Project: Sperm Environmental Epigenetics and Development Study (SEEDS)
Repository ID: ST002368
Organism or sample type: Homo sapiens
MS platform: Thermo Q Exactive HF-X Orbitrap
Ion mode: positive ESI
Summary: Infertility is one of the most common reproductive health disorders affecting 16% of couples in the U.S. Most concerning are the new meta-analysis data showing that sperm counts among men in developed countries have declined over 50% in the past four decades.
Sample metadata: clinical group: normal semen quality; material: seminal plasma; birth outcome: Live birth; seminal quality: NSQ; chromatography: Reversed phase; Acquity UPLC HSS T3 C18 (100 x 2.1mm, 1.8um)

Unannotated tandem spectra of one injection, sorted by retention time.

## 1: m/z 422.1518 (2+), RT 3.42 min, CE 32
(70.0650, 375) (84.0447, 459) (84.0807, 424) (98.4916, 225) (110.0710, 1000) (253.0886, 229) (269.9004, 227) (391.1477, 883) (400.1498, 465) (558.9391, 224)

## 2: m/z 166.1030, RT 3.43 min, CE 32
(103.0537, 28) (107.0499, 13) (120.0809, 1000) (131.0490, 43) (149.0599, 15)

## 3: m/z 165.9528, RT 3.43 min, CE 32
(103.0542, 36) (107.0486, 11) (120.0809, 1000) (131.0491, 33) (149.0595, 10)

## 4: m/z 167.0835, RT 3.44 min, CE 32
(84.9595, 13) (104.0580, 22) (108.0528, 13) (120.0809, 142) (121.0843, 1000) (132.0525, 38) (150.0644, 18)

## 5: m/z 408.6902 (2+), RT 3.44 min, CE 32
(72.0809, 268) (84.0444, 296) (84.0808, 395) (110.0598, 169) (128.0708, 146) (129.1023, 1000) (240.1341, 255) (262.1396, 212) (328.1129, 238) (408.6914, 600)

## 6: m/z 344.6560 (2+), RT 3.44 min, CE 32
(84.0811, 221) (110.0714, 652) (136.0759, 1000) (165.0543, 283) (182.0810, 339) (195.0880, 255) (218.1268, 253) (314.1490, 222) (322.6606, 942) (323.1652, 236)

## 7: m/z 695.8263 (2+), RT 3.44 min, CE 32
(129.1022, 194) (131.0817, 179) (147.0767, 56) (214.1184, 50) (234.1087, 74) (242.1131, 130) (664.8298, 51) (673.8311, 1000) (674.3304, 455) (695.8255, 176)

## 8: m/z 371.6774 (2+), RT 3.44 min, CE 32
(86.0964, 424) (88.0394, 267) (110.0714, 402) (132.1022, 138) (175.0716, 152) (292.1331, 203) (306.1298, 149) (314.1627, 220) (349.1521, 111) (371.6775, 1000)

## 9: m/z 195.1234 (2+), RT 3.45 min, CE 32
(84.0442, 199) (84.0808, 211) (84.9597, 245) (86.0965, 479) (105.9348, 646) (117.9348, 158) (129.1023, 745) (149.9611, 1000) (167.9712, 274) (195.1198, 188)

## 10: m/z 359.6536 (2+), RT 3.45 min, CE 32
(70.0652, 411) (84.0443, 433) (88.0392, 413) (140.0341, 582) (175.1190, 917) (285.6112, 304) (304.1617, 1000) (307.6257, 297) (329.1456, 792) (433.2036, 557)

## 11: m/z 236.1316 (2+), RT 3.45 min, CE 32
(74.0603, 641) (84.0445, 410) (110.0712, 602) (192.9664, 269) (206.9805, 307) (221.9806, 268) (222.9745, 565) (223.0617, 476) (236.1300, 1000) (251.1498, 464)

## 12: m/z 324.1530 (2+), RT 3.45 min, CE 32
(70.0654, 145) (72.0808, 284) (84.0448, 155) (88.0398, 190) (112.0874, 118) (127.0872, 188) (130.0504, 140) (142.0865, 133) (187.1075, 1000) (433.2037, 728)

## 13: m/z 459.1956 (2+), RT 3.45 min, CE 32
(72.0808, 399) (84.0444, 424) (84.0808, 405) (102.0548, 400) (129.1022, 1000) (185.0920, 749) (229.0817, 822) (240.1339, 358) (262.1391, 432) (661.3159, 479)

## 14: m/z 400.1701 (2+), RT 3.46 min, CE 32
(70.0653, 1000) (84.0441, 304) (84.0808, 199) (86.0962, 194) (88.0388, 156) (110.0712, 601) (116.0707, 599) (129.1021, 207) (136.0771, 145) (141.0674, 136)

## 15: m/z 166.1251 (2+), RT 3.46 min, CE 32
(103.0540, 18) (107.0496, 14) (120.0809, 1000) (121.0845, 23) (131.0494, 32) (149.0599, 14)

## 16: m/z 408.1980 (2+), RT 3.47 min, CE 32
(72.0807, 191) (84.0444, 309) (84.0808, 383) (129.1023, 1000) (240.1339, 282) (262.1409, 235) (270.1085, 161) (363.1672, 250) (373.1723, 227) (408.1983, 365)

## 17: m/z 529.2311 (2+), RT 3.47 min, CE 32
(84.0445, 464) (101.0711, 440) (129.1023, 1000) (181.0611, 238) (186.1235, 362) (227.0662, 392) (261.1553, 334) (355.1244, 417) (445.2405, 692) (532.2728, 392)

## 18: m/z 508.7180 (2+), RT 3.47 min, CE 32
(84.0444, 574) (84.0804, 233) (88.0388, 200) (110.0713, 1000) (129.1019, 300) (136.0750, 360) (159.0767, 227) (253.0931, 169) (363.1237, 294) (502.2208, 301)

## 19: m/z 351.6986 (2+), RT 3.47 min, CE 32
(70.0651, 143) (84.0446, 347) (84.0807, 176) (86.0968, 139) (110.0718, 356) (129.1029, 286) (278.1867, 448) (295.1571, 407) (329.6994, 282) (351.6970, 1000)

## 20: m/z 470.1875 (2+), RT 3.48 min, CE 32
(84.0441, 289) (84.0807, 637) (86.0961, 165) (110.0717, 397) (129.1025, 1000) (130.1058, 156) (185.0915, 255) (382.1201, 535) (448.1904, 331) (448.6966, 144)

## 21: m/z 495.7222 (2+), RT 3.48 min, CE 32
(70.0653, 81) (84.0446, 276) (84.0807, 112) (110.0714, 1000) (129.1018, 146) (136.0755, 331) (182.0823, 134) (209.1401, 201) (237.1333, 123) (422.1270, 81)

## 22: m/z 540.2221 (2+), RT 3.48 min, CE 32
(84.0447, 88) (84.0809, 148) (101.0709, 59) (110.0715, 122) (129.1021, 218) (227.0680, 60) (427.1904, 64) (531.7123, 63) (540.2226, 1000) (650.2907, 51)

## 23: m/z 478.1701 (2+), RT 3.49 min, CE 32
(84.0445, 205) (84.0804, 82) (110.0714, 1000) (136.0755, 251) (164.1194, 92) (182.0822, 105) (209.1392, 215) (237.1367, 94) (467.2090, 114) (474.2069, 86)

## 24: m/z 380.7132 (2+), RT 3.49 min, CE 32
(72.0809, 374) (84.0806, 195) (86.0965, 983) (129.1022, 809) (185.1650, 1000) (186.1238, 214) (213.1604, 282) (234.1083, 114) (530.2543, 144) (548.2689, 376)

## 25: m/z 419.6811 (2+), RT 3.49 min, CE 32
(84.0444, 82) (84.0808, 140) (102.0551, 154) (129.1023, 423) (130.0501, 67) (147.0762, 65) (240.1373, 97) (346.2065, 42) (419.6811, 1000) (816.3742, 61)

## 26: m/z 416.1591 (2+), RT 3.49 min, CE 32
(60.0442, 106) (70.0653, 1000) (88.0390, 104) (159.0768, 199) (163.0693, 156) (185.0930, 113) (203.0655, 157) (242.1169, 146) (260.1253, 175) (270.1092, 134)

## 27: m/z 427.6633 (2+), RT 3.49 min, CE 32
(84.0442, 393) (84.0809, 129) (88.0397, 273) (102.0555, 92) (110.0707, 281) (136.0744, 278) (159.0774, 249) (182.0811, 148) (419.1543, 290) (427.6619, 1000)

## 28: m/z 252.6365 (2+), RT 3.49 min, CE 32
(84.0446, 416) (84.0807, 977) (88.0388, 463) (110.0706, 572) (120.0806, 832) (129.1029, 1000) (155.0444, 406) (201.1241, 456) (235.1186, 609) (276.1544, 942)

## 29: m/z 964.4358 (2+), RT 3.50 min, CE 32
(164.1181, 68) (209.1396, 144) (237.1343, 73) (352.1619, 32) (652.2688, 45) (955.4210, 38) (955.9175, 56) (964.4250, 1000) (1024.5175, 41) (1276.6046, 52)

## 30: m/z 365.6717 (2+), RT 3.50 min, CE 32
(72.0806, 395) (84.0808, 676) (88.0395, 472) (129.1022, 1000) (201.1220, 356) (209.0912, 376) (240.1354, 428) (242.0763, 308) (372.1906, 322) (373.1715, 382)

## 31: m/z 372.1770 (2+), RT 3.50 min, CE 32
(70.0652, 215) (84.0446, 385) (84.0813, 468) (86.0963, 391) (102.0555, 178) (110.0715, 803) (116.4518, 178) (129.1016, 1000) (136.0767, 398) (185.1342, 216)

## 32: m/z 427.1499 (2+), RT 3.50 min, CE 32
(84.0444, 812) (102.0554, 609) (110.0717, 754) (132.7169, 377) (136.0760, 499) (159.0764, 566) (302.7803, 411) (396.6360, 471) (418.6689, 436) (419.1459, 1000)

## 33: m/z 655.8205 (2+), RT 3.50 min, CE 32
(110.0713, 1000) (164.1178, 124) (209.1395, 337) (237.1334, 138) (599.2779, 154) (599.7872, 93) (649.9459, 265) (650.2695, 225) (650.6111, 117) (865.3535, 110)

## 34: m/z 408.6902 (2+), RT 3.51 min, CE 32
(84.0444, 607) (84.0808, 305) (102.0551, 725) (129.1024, 1000) (130.0501, 499) (140.0705, 589) (147.0757, 394) (185.0923, 433) (213.0875, 299) (346.2094, 286)

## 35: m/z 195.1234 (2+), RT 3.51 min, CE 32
(84.9599, 283) (86.0963, 230) (89.9401, 148) (105.9349, 567) (123.9460, 139) (125.0719, 173) (129.1020, 342) (149.9611, 1000) (167.9722, 270) (195.1195, 158)

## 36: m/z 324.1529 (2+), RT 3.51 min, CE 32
(72.0808, 278) (84.0441, 195) (88.0389, 188) (102.0548, 376) (127.0872, 162) (130.0505, 151) (148.0615, 117) (187.1078, 1000) (415.1964, 107) (433.2041, 644)

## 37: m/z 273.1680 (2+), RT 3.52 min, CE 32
(72.0809, 255) (84.0808, 233) (86.0965, 1000) (129.1024, 283) (147.1129, 169) (185.1650, 405) (204.1345, 387) (315.1662, 359) (333.1776, 201) (432.2448, 212)

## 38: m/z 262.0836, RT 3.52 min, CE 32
(218.0941, 1000) (262.0836, 176)

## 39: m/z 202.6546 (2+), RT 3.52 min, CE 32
(84.0808, 58) (84.9597, 59) (85.0759, 59) (112.1121, 727) (129.1387, 1000) (146.0966, 148) (156.1383, 77) (184.0282, 70) (189.0037, 126) (192.1019, 225)

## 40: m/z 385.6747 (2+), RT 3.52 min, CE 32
(70.0652, 427) (72.0808, 156) (112.0871, 190) (113.0707, 106) (115.0867, 158) (116.0705, 541) (158.0924, 1000) (175.1189, 631) (183.1129, 703) (368.1952, 123)

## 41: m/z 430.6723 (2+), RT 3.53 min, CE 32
(84.0445, 678) (84.0806, 548) (86.0959, 246) (102.0551, 474) (110.0709, 1000) (129.1024, 826) (130.0502, 601) (147.0771, 371) (341.9067, 241) (474.9743, 247)

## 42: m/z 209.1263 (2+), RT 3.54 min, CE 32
(70.0652, 288) (84.0444, 510) (86.0965, 1000) (112.0870, 400) (120.5763, 172) (134.5739, 109) (209.1280, 111) (240.1453, 344) (268.1404, 618) (288.2027, 272)

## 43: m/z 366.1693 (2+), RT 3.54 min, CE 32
(84.0445, 1000) (86.0964, 284) (87.0553, 331) (88.0394, 587) (101.0711, 224) (102.0551, 424) (130.0500, 710) (147.0765, 545) (200.1394, 653) (228.1342, 450)

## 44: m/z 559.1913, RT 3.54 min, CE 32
(70.0655, 20) (110.0718, 19) (129.1023, 20) (218.0238, 16) (218.0939, 1000) (219.0979, 20) (262.0183, 27) (262.0836, 822) (262.1476, 30) (302.8139, 17)

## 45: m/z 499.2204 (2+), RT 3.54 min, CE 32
(84.0447, 188) (86.0966, 465) (88.0393, 479) (110.0715, 579) (156.0777, 361) (183.1141, 208) (200.1387, 1000) (228.1361, 208) (499.2272, 343) (770.3065, 440)

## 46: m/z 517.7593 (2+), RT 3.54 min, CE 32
(84.0445, 304) (84.0808, 241) (101.0711, 160) (129.0665, 212) (129.1017, 136) (130.0501, 571) (147.0765, 1000) (240.0925, 151) (490.2620, 198) (888.4460, 137)

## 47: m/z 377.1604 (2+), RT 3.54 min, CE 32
(86.0965, 562) (87.0554, 396) (88.0395, 1000) (155.1184, 200) (183.1127, 269) (200.1393, 951) (308.1286, 205) (360.1335, 253) (526.1876, 782) (649.2562, 399)

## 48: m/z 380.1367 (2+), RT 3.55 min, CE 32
(84.0441, 608) (84.0805, 409) (86.0957, 371) (110.0716, 1000) (129.1023, 550) (138.0541, 827) (168.0649, 381) (179.0339, 530) (185.1652, 247) (204.0856, 464)

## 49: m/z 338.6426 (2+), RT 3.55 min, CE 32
(70.0652, 484) (84.0808, 872) (110.0709, 949) (116.0708, 379) (130.0677, 1000) (159.0919, 440) (217.0660, 688) (282.5986, 676) (332.4843, 909) (332.8157, 597)

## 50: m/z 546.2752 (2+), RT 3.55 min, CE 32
(84.0805, 305) (110.0712, 179) (119.0822, 163) (129.1023, 476) (483.1968, 180) (532.5522, 155) (537.7596, 315) (538.2570, 195) (546.2781, 1000) (705.7791, 284)

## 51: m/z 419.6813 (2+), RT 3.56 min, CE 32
(84.0812, 258) (110.0714, 460) (128.0817, 298) (129.1022, 1000) (147.0763, 214) (186.1234, 521) (211.1201, 337) (234.1090, 553) (239.1144, 282) (263.0787, 202)

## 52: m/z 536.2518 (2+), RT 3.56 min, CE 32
(110.0714, 485) (253.0928, 115) (421.7170, 233) (422.2184, 85) (462.2457, 82) (527.2470, 93) (527.7419, 161) (536.2525, 1000) (590.3430, 90) (705.3674, 107)

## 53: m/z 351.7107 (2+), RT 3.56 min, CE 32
(72.0809, 394) (84.0809, 210) (86.0964, 1000) (129.1023, 820) (185.1648, 971) (186.1238, 250) (213.1599, 257) (257.1615, 127) (344.1929, 146) (490.2621, 625)

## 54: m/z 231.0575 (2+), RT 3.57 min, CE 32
(75.0437, 708) (85.0280, 491) (113.0349, 453) (136.9041, 729) (168.1031, 782) (168.9938, 683) (170.9140, 1000) (187.0025, 865) (216.9170, 621) (241.0143, 480)

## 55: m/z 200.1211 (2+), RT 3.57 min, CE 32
(70.0651, 326) (84.0441, 281) (86.0959, 713) (125.0225, 397) (153.0545, 497) (154.1598, 341) (158.0169, 405) (183.9124, 1000) (200.1249, 492) (201.9222, 306)

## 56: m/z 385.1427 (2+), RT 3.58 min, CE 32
(70.0650, 596) (84.0445, 583) (84.0805, 378) (110.0713, 1000) (136.0869, 383) (164.0820, 510) (276.1172, 559) (312.1094, 646) (385.1387, 467) (497.5522, 340)

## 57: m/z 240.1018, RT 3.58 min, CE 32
(60.0218, 11) (154.0493, 24) (182.0447, 32) (196.0605, 15) (226.0502, 13) (227.0199, 11) (240.1015, 1000)

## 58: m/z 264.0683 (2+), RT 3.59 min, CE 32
(84.0445, 900) (102.0549, 600) (219.0525, 749) (232.0606, 297) (241.0654, 652) (242.0551, 601) (255.0620, 334) (264.0681, 1000) (290.0452, 226) (308.0547, 223)

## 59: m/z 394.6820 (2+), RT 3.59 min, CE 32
(84.0444, 285) (84.0808, 360) (110.0723, 685) (136.0753, 487) (162.0910, 414) (195.0870, 387) (291.1343, 427) (385.6771, 1000) (386.1758, 331) (394.6854, 566)

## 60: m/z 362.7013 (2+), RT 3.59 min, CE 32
(84.0808, 180) (86.0964, 348) (88.0397, 132) (110.0714, 293) (129.1016, 171) (187.1442, 1000) (201.1235, 118) (215.1395, 356) (362.7032, 187) (512.2431, 167)
